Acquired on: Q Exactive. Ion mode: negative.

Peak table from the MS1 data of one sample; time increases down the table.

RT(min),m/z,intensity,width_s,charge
0.14,192.912,3.8e4,26,-
0.16,272.884,2.5e5,21,-
0.16,195.906,1.3e5,25,-
0.16,117.929,5.7e4,26,-
0.18,273.884,5.3e4,21,-
0.37,117.020,4.5e5,20,-
0.37,135.945,1.7e5,11,-
0.52,76.970,1.5e5,31,-
0.58,135.030,4.8e5,9,-
0.65,129.020,3.9e5,26,-
0.71,117.020,4.2e5,20,-
0.81,135.945,1.8e5,16,-
0.89,166.055,4.8e5,12,-
1.04,129.020,3.7e5,12,-
1.07,117.020,3.8e5,9,-
1.15,166.055,4.8e5,16,-
1.20,117.020,4.2e5,9,-
1.25,135.945,1.8e5,11,-
1.30,166.055,5.0e5,276,-
1.40,867.525,9.2e4,9,1
1.40,821.539,7.1e4,8,1
1.40,907.540,4.2e4,9,-
1.40,745.508,3.9e4,9,-
1.42,332.175,4.5e4,9,2
1.43,883.543,4.7e5,11,1
1.43,747.523,3.6e5,11,-
1.43,786.537,2.8e5,11,1
1.43,810.537,2.4e5,9,1
1.43,836.553,2.4e5,11,1
1.43,834.535,2.2e5,12,1
1.43,838.570,1.7e5,9,1
1.43,812.552,1.5e5,12,1
1.43,865.512,1.5e5,9,1
1.43,819.525,1.4e5,9,1
1.43,857.527,1.0e5,11,1
1.43,863.573,1.0e5,14,1
1.43,773.541,9.8e4,9,-
1.43,98.398,9.1e4,9,-
1.43,911.573,7.9e4,9,1
1.43,913.588,7.8e4,8,-
1.43,98.510,4.6e4,9,-
1.43,808.519,4.1e4,11,1
1.45,484.307,2.4e5,11,1
1.45,393.770,6.9e4,9,2
1.45,463.266,4.7e4,11,2
1.45,750.553,5.0e5,44,1
1.45,748.535,3.0e5,20,1
1.45,760.521,2.1e5,15,1
1.45,861.559,1.9e5,12,1
1.45,775.557,1.4e5,9,-
1.45,776.566,1.2e5,17,1
1.45,945.364,1.0e5,11,1
1.45,774.550,1.0e5,15,-
1.45,534.303,9.0e4,11,1
1.45,746.517,6.9e4,23,-
1.45,909.557,5.7e4,9,1
1.45,87.620,4.7e4,9,-
1.45,85.174,4.0e4,14,-
1.45,833.525,3.7e4,11,-
1.47,434.310,1.1e5,9,1
1.47,536.506,4.6e4,14,1
1.48,764.531,4.1e5,24,1
1.48,722.519,3.3e5,29,1
1.48,742.544,2.5e5,44,1
1.48,626.275,2.4e5,10,1
1.48,312.292,1.9e5,9,1
1.48,892.579,1.7e5,23,1
1.48,339.201,1.3e5,15,1
1.48,896.610,1.2e5,26,1
1.48,716.529,1.0e5,48,1
1.48,738.514,9.8e4,24,1
1.48,284.260,8.8e4,8,1
1.48,282.281,7.7e4,14,1
1.48,456.275,6.2e4,9,1
1.48,328.287,6.1e4,9,1
1.48,421.228,4.1e4,12,-
1.48,697.297,4.0e4,11,1
1.48,668.286,3.7e4,10,1
1.48,700.534,3.7e4,68,-
1.50,744.560,1.6e5,87,1
1.50,854.601,1.5e5,24,1
1.50,916.577,7.9e4,20,1
1.50,914.558,7.9e4,15,1
1.50,714.514,6.9e4,23,1
1.50,918.593,6.2e4,20,1
1.50,740.529,6.0e4,26,1
1.50,832.613,4.9e4,39,1
1.52,311.170,2.3e5,14,1
1.52,673.487,6.0e4,30,1
1.53,848.610,5.2e5,52,1
1.53,844.580,3.2e5,26,1
1.53,325.185,3.1e5,14,1
1.53,856.616,1.6e5,35,1
1.53,828.582,1.6e5,27,1
1.53,894.594,1.5e5,24,1
1.53,866.564,1.4e5,23,1
1.53,298.944,1.1e5,7,-
1.53,265.149,1.1e5,12,1
1.53,698.564,1.0e5,20,-
1.53,806.562,9.4e4,30,1
